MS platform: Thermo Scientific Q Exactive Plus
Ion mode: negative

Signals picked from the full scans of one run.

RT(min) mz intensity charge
14.08 441.3262 8.9e4 -
14.09 451.3547 2.5e5 -
14.09 468.3452 1.4e5 -
14.09 295.2286 1.1e5 -
14.10 490.3660 1.5e5 1
14.10 339.2159 1.0e5 -
14.13 146.9390 1.2e5 -
14.13 305.1765 9.5e4 -
14.14 568.3633 4.1e5 1
14.14 190.9290 2.3e5 -
14.15 349.2030 7.1e5 1
14.15 363.1824 1.1e5 1
14.15 418.2975 1.0e5 -
14.15 417.1905 7.9e4 1
14.16 220.1475 8.5e5 1
14.16 325.2757 9.6e4 1
14.17 375.2762 2.1e5 1
14.17 386.2380 1.7e5 1
14.18 419.3024 2.2e5 1
14.18 447.0650 1.2e5 1
14.18 407.2037 1.1e5 -
14.18 339.2161 6.2e5 1
14.18 378.2271 2.7e5 1
14.18 463.3289 1.6e5 1
14.18 356.2452 1.6e5 1
14.18 507.3546 9.1e4 1
14.18 317.2341 7.7e4 -
14.18 326.2710 7.5e4 1
14.19 106.0413 1.5e5 -
14.19 356.2816 9.6e4 1
14.20 412.1752 3.3e5 1
14.20 351.1824 1.5e5 1
14.20 597.3060 1.5e5 1
14.20 441.1518 1.2e5 1
14.20 507.3706 7.7e4 1
14.21 373.1642 8.5e5 1
14.21 378.1933 8.5e4 -
14.21 480.1629 7.8e4 1
14.23 494.3362 1.1e5 1
14.23 467.3154 1.0e5 1
